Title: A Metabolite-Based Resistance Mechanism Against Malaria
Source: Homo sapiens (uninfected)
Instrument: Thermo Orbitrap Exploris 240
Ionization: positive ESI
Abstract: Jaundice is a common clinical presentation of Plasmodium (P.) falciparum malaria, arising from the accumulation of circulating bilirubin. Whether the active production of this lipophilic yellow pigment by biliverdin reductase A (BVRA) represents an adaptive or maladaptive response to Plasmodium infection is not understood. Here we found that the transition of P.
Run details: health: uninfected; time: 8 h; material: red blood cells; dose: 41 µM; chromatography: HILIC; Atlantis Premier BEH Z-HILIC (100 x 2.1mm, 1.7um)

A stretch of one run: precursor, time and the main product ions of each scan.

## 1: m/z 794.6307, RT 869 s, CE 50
|m/z|Abund (%)|
|:---|:---|
|228.4194|100|
|579.4480|90|
|122.3049|77|
|217.6218|73|

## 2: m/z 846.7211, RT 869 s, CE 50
|m/z|Abund (%)|
|:---|:---|
|591.7170|100|
|695.3839|86|
|836.7943|80|
|708.3395|78|
|756.4185|78|
|743.8030|75|
|436.1747|75|
|637.7957|73|
|841.4266|73|
|409.4457|72|

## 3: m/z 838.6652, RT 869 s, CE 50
|m/z|Abund (%)|
|:---|:---|
|110.0719|100|
|141.2770|54|

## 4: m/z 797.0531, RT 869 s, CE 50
|m/z|Abund (%)|
|:---|:---|
|767.4417|100|
|654.3600|71|
|589.5410|43|

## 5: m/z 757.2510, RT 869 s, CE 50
|m/z|Abund (%)|
|:---|:---|
|757.2498|100|
|2910.3599|95|
|1055.5702|88|

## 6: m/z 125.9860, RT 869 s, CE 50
|m/z|Abund (%)|
|:---|:---|
|108.0442|100|
|84.9597|55|
|123.8312|21|
|51.9993|19|

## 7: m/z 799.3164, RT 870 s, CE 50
|m/z|Abund (%)|
|:---|:---|
|604.0084|100|
|511.0025|88|

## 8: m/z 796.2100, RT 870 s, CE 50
|m/z|Abund (%)|
|:---|:---|
|417.3379|100|
|441.9984|99|

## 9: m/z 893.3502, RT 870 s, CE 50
|m/z|Abund (%)|
|:---|:---|
|751.4368|100|
|500.0619|86|
|754.3881|85|

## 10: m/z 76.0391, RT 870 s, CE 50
|m/z|Abund (%)|
|:---|:---|
|56.3956|100|
|46.6900|96|
|48.3280|89|

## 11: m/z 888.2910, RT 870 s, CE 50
|m/z|Abund (%)|
|:---|:---|
|110.0710|100|
|129.1021|88|
|417.3742|85|
|285.0219|77|
|779.1346|73|
|800.9683|72|
|336.0347|70|
|120.0809|64|

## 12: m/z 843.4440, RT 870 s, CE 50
|m/z|Abund (%)|
|:---|:---|
|814.9445|100|
|443.5300|87|

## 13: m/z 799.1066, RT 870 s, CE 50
|m/z|Abund (%)|
|:---|:---|
|681.6579|100|
|608.8761|98|
|484.8885|96|
|663.8724|92|
|738.1679|88|
|452.2311|84|
|654.3773|84|
|517.3564|83|
|516.6124|82|
|431.5934|82|

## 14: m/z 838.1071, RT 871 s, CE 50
|m/z|Abund (%)|
|:---|:---|
|110.0715|100|
|437.9702|64|
|804.5325|64|
|95.9368|56|

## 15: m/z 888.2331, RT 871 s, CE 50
|m/z|Abund (%)|
|:---|:---|
|110.0713|100|
|572.2056|74|
|127.8162|68|
|107.9315|63|
|100.1841|60|
|162.2193|58|

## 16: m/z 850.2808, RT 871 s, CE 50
|m/z|Abund (%)|
|:---|:---|
|681.1715|100|

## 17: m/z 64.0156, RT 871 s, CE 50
|m/z|Abund (%)|
|:---|:---|
|53.2047|100|

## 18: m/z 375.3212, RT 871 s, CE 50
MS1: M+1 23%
|m/z|Abund (%)|
|:---|:---|
|70.6975|100|
|124.8575|100|
|70.4061|95|
|76.7378|89|

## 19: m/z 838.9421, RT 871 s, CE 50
|m/z|Abund (%)|
|:---|:---|
|110.0718|100|
|587.8834|63|
|218.0215|63|
|614.2033|57|

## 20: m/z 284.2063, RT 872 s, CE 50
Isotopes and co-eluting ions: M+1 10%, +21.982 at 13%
|m/z|Abund (%)|
|:---|:---|
|160.9715|100|
|68.5772|91|
|71.5160|83|
|146.5339|82|
|181.7447|77|
|117.5350|77|
|64.2542|70|
|73.8365|69|

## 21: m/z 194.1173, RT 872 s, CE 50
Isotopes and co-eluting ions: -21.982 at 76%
|m/z|Abund (%)|
|:---|:---|
|135.0440|100|
|194.1169|57|
|58.0653|32|
|107.0491|21|
|152.0048|11|

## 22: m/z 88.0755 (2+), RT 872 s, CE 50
|m/z|Abund (%)|
|:---|:---|
|88.0756|100|
|70.0650|46|
|43.0178|16|
|71.0490|14|
|71.0904|8|
|129.9027|8|
|47.0192|8|
|47.9594|7|
|114.1973|7|
|43.2617|7|

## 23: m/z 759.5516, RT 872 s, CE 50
|m/z|Abund (%)|
|:---|:---|
|688.5426|100|

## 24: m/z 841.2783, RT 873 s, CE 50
|m/z|Abund (%)|
|:---|:---|
|654.3591|100|
|767.4432|84|
|553.3111|52|
|467.1884|36|
|772.4283|35|
|655.3505|34|
|538.2263|32|
|820.4822|30|
|813.4338|30|
|831.4662|29|

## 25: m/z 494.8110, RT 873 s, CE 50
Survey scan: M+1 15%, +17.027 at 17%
|m/z|Abund (%)|
|:---|:---|
|174.1381|100|
|233.9920|99|
|77.9386|94|
|379.2728|89|

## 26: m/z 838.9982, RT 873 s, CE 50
|m/z|Abund (%)|
|:---|:---|
|110.0715|100|
|244.7354|68|
|575.2596|66|
|418.1199|64|
|464.0396|63|
|206.8931|62|

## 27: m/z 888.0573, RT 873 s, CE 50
|m/z|Abund (%)|
|:---|:---|
|706.5038|100|
|110.0709|92|
|648.2770|88|
|321.9728|85|
|159.8060|83|
|871.0069|83|
|95.9385|79|

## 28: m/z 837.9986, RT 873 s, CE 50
|m/z|Abund (%)|
|:---|:---|
|345.5250|100|
|126.3734|85|
|220.3410|77|

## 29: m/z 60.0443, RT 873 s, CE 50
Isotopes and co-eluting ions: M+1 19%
|m/z|Abund (%)|
|:---|:---|
|60.0443|100|
|43.0178|37|

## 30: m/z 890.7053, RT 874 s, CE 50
|m/z|Abund (%)|
|:---|:---|
|654.3608|100|
|767.4473|92|
|655.3663|48|
|553.3071|40|
|749.4375|37|
|768.4545|35|
|467.1908|31|
|866.4916|29|
|795.4157|28|
|524.2450|26|

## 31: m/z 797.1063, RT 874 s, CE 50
|m/z|Abund (%)|
|:---|:---|
|654.3613|100|
|767.4366|73|
|467.1912|42|
|797.1085|40|
|524.2555|40|
|553.3067|33|

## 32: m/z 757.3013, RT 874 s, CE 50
|m/z|Abund (%)|
|:---|:---|
|442.9627|100|

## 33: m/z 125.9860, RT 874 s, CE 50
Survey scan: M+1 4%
|m/z|Abund (%)|
|:---|:---|
|108.0443|100|
|84.9593|86|
|57.9896|43|

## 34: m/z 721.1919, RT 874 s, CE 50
|m/z|Abund (%)|
|:---|:---|
|680.6470|100|
|550.3079|93|

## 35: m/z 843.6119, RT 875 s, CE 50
|m/z|Abund (%)|
|:---|:---|
|767.4614|100|

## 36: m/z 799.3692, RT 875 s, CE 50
|m/z|Abund (%)|
|:---|:---|
|767.4448|100|
|521.5044|72|

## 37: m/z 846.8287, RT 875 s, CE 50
|m/z|Abund (%)|
|:---|:---|
|610.9322|100|

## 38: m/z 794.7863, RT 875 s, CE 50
|m/z|Abund (%)|
|:---|:---|
|126.5115|100|
|118.6419|84|
|149.0185|80|
|187.9444|75|
|481.2933|74|

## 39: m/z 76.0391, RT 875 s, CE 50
|m/z|Abund (%)|
|:---|:---|
|76.0394|100|
|53.3916|79|
|42.9742|74|
|66.2765|72|
|52.5436|69|

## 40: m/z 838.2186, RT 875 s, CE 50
|m/z|Abund (%)|
|:---|:---|
|110.0709|100|
|125.8803|88|
|389.1977|84|
|287.1043|78|
|131.0611|78|

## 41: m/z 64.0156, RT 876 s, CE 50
|m/z|Abund (%)|
|:---|:---|
|47.2514|100|

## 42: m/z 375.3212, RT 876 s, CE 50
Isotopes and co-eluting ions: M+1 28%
|m/z|Abund (%)|
|:---|:---|
|147.1942|100|
|132.2367|84|
|222.8035|83|
|101.8477|79|
|53.5634|76|

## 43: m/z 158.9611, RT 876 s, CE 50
|m/z|Abund (%)|
|:---|:---|
|55.8889|100|
|57.4888|88|
|71.7700|88|
|66.5968|85|
|77.3409|81|

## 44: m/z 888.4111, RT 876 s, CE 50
|m/z|Abund (%)|
|:---|:---|
|110.0713|100|
|611.6837|52|
|292.2463|50|
|470.9876|46|
|118.0939|41|
|178.0488|40|

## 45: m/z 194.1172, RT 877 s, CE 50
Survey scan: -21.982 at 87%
|m/z|Abund (%)|
|:---|:---|
|135.0441|100|
|194.1179|43|
|58.0651|27|
|107.0493|16|
|91.9862|9|

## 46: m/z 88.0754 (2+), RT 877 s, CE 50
|m/z|Abund (%)|
|:---|:---|
|88.0755|100|
|70.0651|49|
|43.0178|20|
|71.0493|9|
|53.2827|8|
|120.0208|8|
|57.8173|8|
|161.6493|8|

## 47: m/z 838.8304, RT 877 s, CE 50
|m/z|Abund (%)|
|:---|:---|
|110.0715|100|
|192.6970|94|
|228.4198|91|
|130.4920|87|
|787.2385|80|
|121.7812|75|

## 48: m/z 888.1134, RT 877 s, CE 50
|m/z|Abund (%)|
|:---|:---|
|228.4223|100|
|166.8338|96|
|747.6553|85|
|663.1309|84|

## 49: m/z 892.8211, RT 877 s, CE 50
|m/z|Abund (%)|
|:---|:---|
|824.6945|100|
|773.5552|80|
|842.7894|77|
|621.6675|74|
|769.5136|72|
|449.2388|69|
|849.4489|69|
|516.6348|62|
|583.8079|62|
|573.9259|62|

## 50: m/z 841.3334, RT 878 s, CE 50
|m/z|Abund (%)|
|:---|:---|
|767.4482|100|
|654.3583|98|
|749.4468|52|
|497.2184|41|
|655.3583|41|
|553.3083|38|
|768.4420|36|
|820.4823|35|
|538.2245|32|
|593.3271|32|

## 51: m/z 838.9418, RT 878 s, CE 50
|m/z|Abund (%)|
|:---|:---|
|110.0715|100|
|153.0058|43|

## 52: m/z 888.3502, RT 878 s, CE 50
|m/z|Abund (%)|
|:---|:---|
|110.0713|100|
|93.8954|59|
|620.0318|54|
|307.2101|52|
|130.8453|46|

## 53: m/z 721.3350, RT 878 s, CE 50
|m/z|Abund (%)|
|:---|:---|
|444.2436|100|
|401.4343|83|
|470.8428|83|

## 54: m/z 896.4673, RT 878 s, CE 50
|m/z|Abund (%)|
|:---|:---|
|2964.7188|100|
|1296.7020|85|
|2288.0491|81|
|896.7755|80|

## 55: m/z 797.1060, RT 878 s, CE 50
|m/z|Abund (%)|
|:---|:---|
|767.4474|100|
|654.3616|96|
|538.2245|51|
|772.4141|48|
|797.1088|47|
|553.3137|46|
|425.2176|43|
|524.2365|40|
|656.3749|37|
|768.4438|35|

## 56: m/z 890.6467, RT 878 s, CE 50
|m/z|Abund (%)|
|:---|:---|
|767.4417|100|
|654.3591|97|
|553.3113|53|
|768.4461|52|
|813.4221|44|
|467.1866|43|
|749.4474|40|
|773.4357|34|
|524.2451|32|
|554.2878|31|

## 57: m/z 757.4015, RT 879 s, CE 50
|m/z|Abund (%)|
|:---|:---|
|654.3549|100|

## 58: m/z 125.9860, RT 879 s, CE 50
|m/z|Abund (%)|
|:---|:---|
|108.0447|100|
|83.3547|35|
|53.7610|32|
|48.2192|30|
|85.9509|30|
|104.5054|28|

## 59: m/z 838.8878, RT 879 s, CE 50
|m/z|Abund (%)|
|:---|:---|
|110.0716|100|
|487.0051|44|
|606.0239|43|
|647.5654|43|

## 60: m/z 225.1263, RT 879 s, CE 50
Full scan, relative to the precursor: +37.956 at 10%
|m/z|Abund (%)|
|:---|:---|
|58.0651|100|
|225.1283|56|
|168.0689|53|
|189.2390|30|
|101.9177|26|

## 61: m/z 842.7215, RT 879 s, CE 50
|m/z|Abund (%)|
|:---|:---|
|527.0093|100|

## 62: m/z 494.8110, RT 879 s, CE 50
|m/z|Abund (%)|
|:---|:---|
|358.6469|100|
|187.7663|87|
|120.6402|83|
|109.6162|81|
|76.1229|73|
|76.2009|71|
|79.1206|71|

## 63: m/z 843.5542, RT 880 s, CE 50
|m/z|Abund (%)|
|:---|:---|
|772.4365|100|
|654.8893|87|
|652.8381|83|

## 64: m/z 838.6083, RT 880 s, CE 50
|m/z|Abund (%)|
|:---|:---|
|110.0715|100|
|757.5299|64|
|812.9504|61|
|204.2403|58|
|714.3970|55|
|144.0361|53|

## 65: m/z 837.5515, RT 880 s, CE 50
|m/z|Abund (%)|
|:---|:---|
|110.0713|100|
|787.2311|73|
|706.9303|71|
|89.9702|67|
|553.6666|66|
|120.0806|64|
|554.3727|63|
|471.0125|62|

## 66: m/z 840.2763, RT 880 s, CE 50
|m/z|Abund (%)|
|:---|:---|
|524.3206|100|
|652.8471|89|
|474.6362|85|
|410.2222|84|
|404.7687|83|
|441.9575|81|
|596.2120|80|
|748.5955|80|
|422.4641|80|
|459.0271|79|

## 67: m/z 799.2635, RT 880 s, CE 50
|m/z|Abund (%)|
|:---|:---|
|749.4422|100|
|515.0054|78|
|682.4171|74|

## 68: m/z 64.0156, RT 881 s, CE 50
|m/z|Abund (%)|
|:---|:---|
|43.1433|100|
|61.7033|93|
|50.0069|84|

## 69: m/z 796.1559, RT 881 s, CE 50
|m/z|Abund (%)|
|:---|:---|
|729.1149|100|

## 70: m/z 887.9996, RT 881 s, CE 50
|m/z|Abund (%)|
|:---|:---|
|110.0713|100|
|328.4288|55|
|459.4445|49|
|179.5286|49|
|149.8260|43|

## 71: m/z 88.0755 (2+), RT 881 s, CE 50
|m/z|Abund (%)|
|:---|:---|
|88.0756|100|
|70.0651|53|
|43.0179|19|
|62.4035|9|
|83.4620|9|
|125.2089|9|
|42.4654|9|

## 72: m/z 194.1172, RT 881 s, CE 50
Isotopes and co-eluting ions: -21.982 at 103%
|m/z|Abund (%)|
|:---|:---|
|135.0439|100|
|194.1180|51|
|58.0651|37|
|107.0493|28|

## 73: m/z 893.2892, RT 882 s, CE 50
|m/z|Abund (%)|
|:---|:---|
|760.8578|100|
|650.9191|92|

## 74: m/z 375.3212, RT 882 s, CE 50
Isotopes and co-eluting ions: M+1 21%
|m/z|Abund (%)|
|:---|:---|
|228.4241|100|
|92.2058|95|
|294.3094|91|
|83.8309|90|
|97.3259|88|
|153.9392|86|

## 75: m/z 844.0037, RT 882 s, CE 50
|m/z|Abund (%)|
|:---|:---|
|809.4222|100|
|448.2353|76|
|412.7298|68|

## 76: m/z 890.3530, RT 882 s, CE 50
|m/z|Abund (%)|
|:---|:---|
|767.4500|100|
|654.3583|96|
|768.4531|47|
|655.3693|47|
|553.3082|45|
|772.9249|43|
|636.8476|43|
|772.4225|42|
|866.5144|41|
|876.4956|39|

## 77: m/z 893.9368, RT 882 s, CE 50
|m/z|Abund (%)|
|:---|:---|
|5464.9062|100|
|1054.5978|88|
|3343.5566|83|
|2501.4294|80|
|913.1892|78|
|1042.2095|66|

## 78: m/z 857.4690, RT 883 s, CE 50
|m/z|Abund (%)|
|:---|:---|
|609.2607|100|

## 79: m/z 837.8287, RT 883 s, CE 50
|m/z|Abund (%)|
|:---|:---|
|110.0714|100|
|490.9294|49|
|157.2478|47|

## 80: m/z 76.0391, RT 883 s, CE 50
|m/z|Abund (%)|
|:---|:---|
|76.0396|100|
|56.8590|84|
|42.9033|81|
|74.0073|69|
|74.2104|65|
|55.7983|62|
|50.2190|58|

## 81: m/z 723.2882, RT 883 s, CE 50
|m/z|Abund (%)|
|:---|:---|
|110.0717|100|
|84.0811|56|
|86.0963|53|
|120.0806|41|
|129.1026|40|
|445.0059|31|
|210.0062|30|
|134.8704|28|
|132.8776|26|

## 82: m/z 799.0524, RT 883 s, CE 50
|m/z|Abund (%)|
|:---|:---|
|531.6473|100|
|467.2833|83|

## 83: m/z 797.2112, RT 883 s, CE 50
|m/z|Abund (%)|
|:---|:---|
|767.4460|100|
|654.3582|86|
|772.9217|32|
|749.4395|31|
|772.4329|30|
|768.4424|28|
|696.3694|26|
|513.2505|23|
|426.0278|21|

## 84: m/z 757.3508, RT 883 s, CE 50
|m/z|Abund (%)|
|:---|:---|
|663.8989|100|
|693.3875|97|

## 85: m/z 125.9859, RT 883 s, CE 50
|m/z|Abund (%)|
|:---|:---|
|108.0446|100|
|63.3256|47|
|51.4778|39|
|51.6004|36|
|60.1111|36|
|102.0351|35|
|107.5399|35|

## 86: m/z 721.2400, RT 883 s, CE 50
|m/z|Abund (%)|
|:---|:---|
|699.8503|100|
|522.4183|90|
|597.5161|89|
|667.0466|86|
|447.3810|84|
|417.0348|83|
|531.8344|83|
|692.0060|82|
|517.4444|82|
|460.5543|71|

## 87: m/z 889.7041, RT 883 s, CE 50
|m/z|Abund (%)|
|:---|:---|
|795.4111|100|
|622.7482|95|

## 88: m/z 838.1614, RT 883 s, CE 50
|m/z|Abund (%)|
|:---|:---|
|421.5656|100|

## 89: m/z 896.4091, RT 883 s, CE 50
|m/z|Abund (%)|
|:---|:---|
|658.3715|100|
|767.4394|82|
|643.9382|70|

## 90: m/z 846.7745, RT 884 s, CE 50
|m/z|Abund (%)|
|:---|:---|
|844.6151|100|
|714.8459|70|
|660.8191|62|
|841.4839|60|

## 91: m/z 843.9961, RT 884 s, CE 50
|m/z|Abund (%)|
|:---|:---|
|654.3810|100|
|474.0848|93|
|568.6650|90|

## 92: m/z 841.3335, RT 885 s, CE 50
|m/z|Abund (%)|
|:---|:---|
|654.3546|100|
|767.4374|93|
|553.3108|61|
|768.4506|57|
|655.3618|56|
|772.4229|36|
|538.2189|33|
|712.9161|33|
|807.4327|29|
|621.3433|29|

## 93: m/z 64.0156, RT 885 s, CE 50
|m/z|Abund (%)|
|:---|:---|
|59.1093|100|
|43.9526|78|

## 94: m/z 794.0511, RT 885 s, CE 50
|m/z|Abund (%)|
|:---|:---|
|433.4579|100|
|597.8016|83|
|512.0338|79|
|419.8384|74|

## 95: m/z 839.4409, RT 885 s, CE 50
|m/z|Abund (%)|
|:---|:---|
|110.0714|100|
|359.3838|65|
|299.1863|61|
|389.2171|60|
|197.0126|59|
|236.8033|58|

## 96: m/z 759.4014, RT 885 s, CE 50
|m/z|Abund (%)|
|:---|:---|
|553.6771|100|

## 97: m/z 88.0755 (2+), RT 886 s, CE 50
|m/z|Abund (%)|
|:---|:---|
|88.0756|100|
|70.0651|54|
|43.0178|20|
|56.9862|9|
|62.0511|9|
|85.7162|8|
|151.6090|8|
|42.5566|7|

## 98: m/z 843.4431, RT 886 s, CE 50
|m/z|Abund (%)|
|:---|:---|
|426.4588|100|

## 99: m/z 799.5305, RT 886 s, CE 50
|m/z|Abund (%)|
|:---|:---|
|767.4423|100|

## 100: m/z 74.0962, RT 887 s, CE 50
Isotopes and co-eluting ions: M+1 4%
|m/z|Abund (%)|
|:---|:---|
|74.0964|100|
|46.0650|10|

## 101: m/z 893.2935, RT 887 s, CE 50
|m/z|Abund (%)|
|:---|:---|
|724.3857|100|
|749.7320|87|
|586.3538|78|
|647.6066|75|

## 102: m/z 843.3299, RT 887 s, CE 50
|m/z|Abund (%)|
|:---|:---|
|814.2957|100|
|638.3320|98|

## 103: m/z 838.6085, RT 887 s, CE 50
|m/z|Abund (%)|
|:---|:---|
|110.0715|100|
|129.1021|46|
|497.9419|44|
|120.0799|39|
|271.1346|33|
|139.8270|30|
|310.1910|28|

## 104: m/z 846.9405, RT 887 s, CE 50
|m/z|Abund (%)|
|:---|:---|
|484.6036|100|

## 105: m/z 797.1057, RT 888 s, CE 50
|m/z|Abund (%)|
|:---|:---|
|654.3577|100|
|767.4401|89|
|553.3132|50|
|467.1861|47|
|637.3252|45|
|546.2637|44|
|768.4515|43|
|405.2217|39|
|656.3620|35|
|638.3242|35|

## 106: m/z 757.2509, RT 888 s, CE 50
|m/z|Abund (%)|
|:---|:---|
|451.3725|100|
|481.1217|94|
|671.8687|91|

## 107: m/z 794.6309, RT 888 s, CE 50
|m/z|Abund (%)|
|:---|:---|
|110.0712|100|
|84.0810|67|
|789.8442|63|
|720.9984|63|
|292.2954|63|
|365.0654|62|
|622.8248|61|
|422.3459|58|

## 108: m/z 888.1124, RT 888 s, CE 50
|m/z|Abund (%)|
|:---|:---|
|110.0714|100|
|827.4860|42|
|435.2488|38|
|239.7515|35|

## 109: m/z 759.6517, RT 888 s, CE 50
|m/z|Abund (%)|
|:---|:---|
|679.2026|100|
|562.2587|97|

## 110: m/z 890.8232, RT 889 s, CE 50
|m/z|Abund (%)|
|:---|:---|
|654.3550|100|
|767.4417|90|
|553.3091|64|
|866.5142|63|
|768.4490|54|
|749.4470|39|
|524.2433|37|
|656.3666|31|
|829.4659|29|
|772.4258|28|

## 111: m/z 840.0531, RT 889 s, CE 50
|m/z|Abund (%)|
|:---|:---|
|110.0715|100|
|129.1025|39|
|120.0814|28|
|103.6555|25|
|130.3404|24|

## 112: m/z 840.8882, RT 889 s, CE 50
|m/z|Abund (%)|
|:---|:---|
|654.3582|100|
|767.4467|99|
|772.4320|84|
|553.3010|61|
|749.4348|52|
|768.4426|50|
|791.4017|49|
|655.3558|46|
|637.3256|44|
|623.3255|39|

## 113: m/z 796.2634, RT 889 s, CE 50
|m/z|Abund (%)|
|:---|:---|
|5206.4683|100|
|2836.0454|100|
|2587.9097|88|
|2256.8533|87|
|951.3260|76|

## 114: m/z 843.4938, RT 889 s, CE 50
|m/z|Abund (%)|
|:---|:---|
|767.4441|100|
|654.3563|77|
|552.7173|76|
|759.8958|75|
|606.3118|66|

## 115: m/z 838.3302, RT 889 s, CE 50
|m/z|Abund (%)|
|:---|:---|
|110.0712|100|
|120.0804|81|
|293.7576|71|
|273.7952|68|
|356.4094|68|
|318.8557|64|
|407.4254|61|
|672.3853|57|

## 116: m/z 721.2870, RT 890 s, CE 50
|m/z|Abund (%)|
|:---|:---|
|718.3963|100|
|550.2202|98|
|481.4314|94|
|650.0475|93|
|487.2360|93|
|430.6913|91|
|556.3798|89|
|445.8469|86|
|569.9025|84|
|491.2146|82|

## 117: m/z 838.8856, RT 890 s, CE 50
|m/z|Abund (%)|
|:---|:---|
|110.0714|100|
|129.1026|69|
|398.0538|67|
|336.7530|62|
|704.2625|56|

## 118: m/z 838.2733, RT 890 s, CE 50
|m/z|Abund (%)|
|:---|:---|
|444.4022|100|
|109.8774|99|
|94.1316|95|
|408.2459|91|
|603.0420|88|
